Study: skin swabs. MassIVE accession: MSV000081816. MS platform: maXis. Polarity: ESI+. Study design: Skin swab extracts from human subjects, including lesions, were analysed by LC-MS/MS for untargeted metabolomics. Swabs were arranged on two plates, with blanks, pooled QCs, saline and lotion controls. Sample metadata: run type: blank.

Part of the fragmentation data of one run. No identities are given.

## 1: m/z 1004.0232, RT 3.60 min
229.1360	186
256.1226	170
545.2404	145
633.1465	163
703.8842	254
826.2789	196
932.7546	155
943.9973	999
944.9660	163
961.4619	186
979.5309	304
990.1327	194
996.2557	182
1000.2697	178

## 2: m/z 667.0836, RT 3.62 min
247.9278	78
374.9748	76
393.9694	95
420.7706	81
457.9828	67
458.9292	84
484.9277	70
519.8607	70
526.9360	115
540.0080	147
540.8151	96
622.0306	999
623.0389	248
624.0369	154

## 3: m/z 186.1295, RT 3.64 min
84.9648	62
99.0637	109
100.0656	98
117.9789	113
127.0963	80
127.9682	71
129.9692	62
130.1237	69
145.1085	282
163.1163	942
163.9412	87
164.1222	176
168.1213	87
186.1301	999

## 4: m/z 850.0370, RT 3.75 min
129.0447	257
226.1170	387
279.9737	225
525.6440	267
539.9839	250
590.7231	231
675.9953	225
758.3768	267
803.4202	491
807.9983	999
846.0081	413
846.7681	316
847.8386	462
850.0358	475

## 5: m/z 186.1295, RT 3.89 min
75.0316	173
89.0427	61
117.0740	80
117.9816	64
127.0946	312
145.1046	703
145.9355	84
145.9515	78
146.1073	78
162.0943	75
163.1150	999
181.1203	93
186.1324	583

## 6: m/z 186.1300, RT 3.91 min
121.0704	187
123.1639	21
125.0283	133
127.0956	45
128.0972	73
142.0729	74
145.1054	314
145.1557	75
146.1107	80
163.1163	999
163.9395	79
164.1141	71
181.1280	213
186.1297	685

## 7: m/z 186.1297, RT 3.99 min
79.0225	128
80.9486	95
84.9743	71
127.0924	170
144.0016	144
145.1059	438
146.0872	90
163.1142	999
163.1526	106
163.9825	30
164.1140	78
181.1274	131
186.1311	906

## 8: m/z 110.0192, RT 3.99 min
96.1249	128
110.0226	999

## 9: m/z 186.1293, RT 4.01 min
117.9839	145
127.0957	152
140.0899	99
145.1059	714
163.1170	999
163.9843	59
164.1185	225
186.1307	777

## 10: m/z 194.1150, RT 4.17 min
152.9470	999
176.8659	574

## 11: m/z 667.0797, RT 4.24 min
258.8925	71
267.9174	109
310.9989	67
374.8398	84
393.9621	85
404.9023	79
476.9795	81
477.0333	67
539.9930	98
567.9738	82
595.9966	85
622.0273	999
623.0314	114
664.1075	68

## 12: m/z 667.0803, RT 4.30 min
164.9185	92
228.1287	119
228.9057	80
248.8949	81
278.0915	75
290.9233	135
299.0682	87
384.7101	87
434.9927	82
456.0159	97
464.8621	66
540.0168	160
622.0211	999
623.0149	222

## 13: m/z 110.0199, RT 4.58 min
88.5100	194
89.5062	389
90.0110	189
90.5087	205
95.2907	150
98.0133	179
98.5115	999
110.0213	845

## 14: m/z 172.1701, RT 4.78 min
131.9312	441
149.9405	129
150.0150	265
172.1694	999

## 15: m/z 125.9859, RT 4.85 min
84.9649	999
125.9857	883

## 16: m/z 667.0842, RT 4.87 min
170.8781	128
228.1169	132
272.9448	142
329.8535	153
388.3116	124
391.9669	138
502.8365	138
539.1307	224
587.6833	138
622.0370	999
623.0297	155
643.4316	120
646.8647	153
663.4893	254

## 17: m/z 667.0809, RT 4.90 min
118.9985	133
225.9308	108
232.9226	79
250.7975	95
370.0668	122
392.7310	51
455.5067	165
476.0046	51
484.7308	74
533.1929	102
541.0171	106
600.8684	92
622.0297	999
632.5171	140

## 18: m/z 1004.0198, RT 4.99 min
228.1075	320
302.1183	263
302.9020	225
338.9437	236
351.0397	267
405.1483	221
468.0087	225
521.7839	275
533.8674	324
552.4191	290
699.8667	343
809.4350	248
938.7971	225
943.9895	999

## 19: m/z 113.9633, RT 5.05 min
83.0125	741
113.9646	999

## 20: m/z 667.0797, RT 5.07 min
228.9116	100
248.9119	132
283.0948	110
327.0389	108
407.0782	110
421.9586	106
464.2924	118
475.9980	110
477.9941	138
558.0128	114
614.0526	120
622.0229	999
623.0266	177
652.3091	104

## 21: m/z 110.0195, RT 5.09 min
78.0005	192
89.5053	999
89.5808	30
89.7594	85
95.0135	207
98.5132	782
110.0200	134

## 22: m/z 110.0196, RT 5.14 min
77.0027	575
77.9992	399
89.0121	446
90.0088	377
102.0305	536
110.0223	999

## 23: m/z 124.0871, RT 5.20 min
100.4266	42
124.0880	999

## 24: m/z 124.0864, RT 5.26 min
123.1602	235
124.0411	53
124.0867	999

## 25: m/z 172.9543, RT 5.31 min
131.9285	999
132.8917	126
136.1210	155
143.0444	35
149.9359	96
150.0111	214
151.0197	145
151.9411	151
153.9586	108

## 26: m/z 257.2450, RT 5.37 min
80.9488	999
99.0862	553
121.0864	293
122.8389	102
139.1098	598
140.9007	389
196.9167	559
218.0150	79
219.1236	435
237.1870	355

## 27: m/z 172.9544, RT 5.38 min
124.0194	62
130.9688	165
131.9291	999
131.9475	172
131.9962	155
132.0038	203
155.1105	378

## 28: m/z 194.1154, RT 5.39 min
94.0358	206
152.9745	222
194.1137	999

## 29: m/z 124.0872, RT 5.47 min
82.0241	164
98.9408	195
124.0870	999

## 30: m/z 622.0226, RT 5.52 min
247.9060	272
254.9236	199
273.9559	375
329.9563	417
332.9410	229
351.9602	257
393.9701	330
448.9455	190
455.9661	257
469.0415	201
476.0054	218
499.7956	190
540.0118	999
541.0011	355

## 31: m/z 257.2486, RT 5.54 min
133.0471	999
210.1872	869

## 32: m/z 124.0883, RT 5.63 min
124.0352	177
124.0874	999

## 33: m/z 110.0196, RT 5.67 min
82.9967	360
98.0148	596
99.0140	368
110.0214	999

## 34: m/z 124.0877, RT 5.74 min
81.9393	371
116.9753	151
116.9913	73
124.0897	999

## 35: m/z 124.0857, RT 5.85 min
123.0857	361
123.9647	233
124.0385	361
124.0880	999

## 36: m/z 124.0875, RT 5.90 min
82.0310	210
124.0891	999

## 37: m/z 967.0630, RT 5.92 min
217.0482	188
229.1281	158
268.1392	244
430.6911	173
465.0424	145
549.5526	149
677.9682	155
684.0511	147
734.6194	257
922.0095	999
922.0724	175
922.2091	138
923.0214	434
925.9929	199

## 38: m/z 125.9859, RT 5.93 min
84.9623	999

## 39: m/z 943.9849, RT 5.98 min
282.9739	113
351.1526	115
362.8291	106
513.7083	70
515.0117	150
523.0074	130
575.8401	91
719.0014	106
807.4855	111
811.7563	89
823.0131	106
848.9080	174
851.0512	106
943.9911	999

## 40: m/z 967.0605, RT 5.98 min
268.9129	141
413.0870	161
436.2002	112
451.2860	145
525.9357	110
545.8446	112
621.7480	172
718.4811	139
750.1426	194
910.2731	121
922.0055	999
923.0236	154
924.0363	125
950.1583	154

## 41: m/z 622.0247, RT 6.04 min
219.1197	30
225.9164	30
229.9184	49
267.9363	27
269.9415	32
274.9311	28
287.9423	34
290.0071	26
351.9537	30
353.9470	25
370.8747	33
413.9684	37
540.0009	140
622.0244	999

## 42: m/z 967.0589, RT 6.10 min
227.9297	80
316.0208	79
319.9357	123
518.7002	77
528.8282	86
545.9603	77
557.3087	104
677.9681	74
723.7363	74
833.7772	117
857.6270	77
922.0161	999
922.0808	128
922.9793	73

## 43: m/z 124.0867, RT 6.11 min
113.9631	432
124.0878	999

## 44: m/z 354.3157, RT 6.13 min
98.9851	461
113.0880	504
117.0750	504
121.0684	250
140.0638	288
187.9754	500
197.1730	423
226.0984	322
239.9316	442
259.1359	380
303.0273	370
313.2808	259
331.3083	312
354.3184	999

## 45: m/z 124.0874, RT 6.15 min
88.0223	487
91.9964	65
113.9679	260
124.0873	999

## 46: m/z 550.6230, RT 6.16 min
203.0674	122
228.1312	72
229.9223	39
295.0199	47
296.0397	73
298.3446	104
376.9953	73
473.0107	42
490.7778	56
495.2232	38
527.0018	85
543.7877	35
547.4688	40
550.6256	999

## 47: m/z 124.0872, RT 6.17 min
122.9603	46
123.0888	140
124.0405	300
124.0882	999

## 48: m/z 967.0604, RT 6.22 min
322.0118	122
336.9785	104
372.1545	111
429.8885	117
596.1212	113
677.9557	97
689.2045	111
699.6934	113
790.9174	117
790.9818	163
870.8518	100
922.0236	999
923.1190	161
932.8268	124

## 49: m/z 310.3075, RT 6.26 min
208.9249	373
247.8596	801
268.2994	977
288.8351	823
290.8890	922
293.2473	834
303.1945	999

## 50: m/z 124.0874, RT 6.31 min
81.0937	61
115.9622	185
124.0872	999

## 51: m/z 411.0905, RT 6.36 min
80.9474	834
161.1208	703
210.8139	648
223.8760	307
228.1219	911
239.7360	198
267.1285	757
286.2168	198
313.2076	681
326.0650	198
347.1671	670
353.2887	999
371.7981	198
409.0179	395

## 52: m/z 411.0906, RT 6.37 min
133.0841	52
226.0607	45
231.1975	52
295.1877	45
298.0843	44
301.9410	21
328.0811	30
331.2199	17
350.0476	64
351.1359	44
353.2855	71
391.2276	56
409.2080	59
411.0952	999

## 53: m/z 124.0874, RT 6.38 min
74.9418	127
113.9584	113
117.9650	130
124.0906	999

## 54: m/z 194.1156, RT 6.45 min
126.0057	245
136.0501	252
144.0375	202
152.1186	182
161.0535	307
194.1149	999

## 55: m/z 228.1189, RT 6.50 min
98.0001	159
143.9263	165
145.0025	66
149.0965	135
169.1933	174
193.9240	102
211.1568	197
226.0753	184
228.1189	999

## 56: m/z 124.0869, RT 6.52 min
113.9645	145
124.0865	999

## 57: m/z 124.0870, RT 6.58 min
97.0788	173
107.0520	143
124.0883	999

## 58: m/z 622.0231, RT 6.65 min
196.8657	49
198.0994	43
252.8051	37
268.9445	38
269.9407	41
272.9395	100
332.9447	42
381.9576	39
410.9726	39
434.2528	39
540.0016	51
540.0464	45
558.0135	72
622.0281	999

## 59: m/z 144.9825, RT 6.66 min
74.9335	159
104.0098	211
111.2617	54
144.9852	999

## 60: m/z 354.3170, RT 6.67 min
95.0863	170
97.0455	160
99.0614	140
103.0697	153
113.0783	206
131.0886	249
181.1941	108
228.1199	145
240.9698	161
268.9668	90
295.2831	166
308.8667	121
331.3043	233
354.3169	999
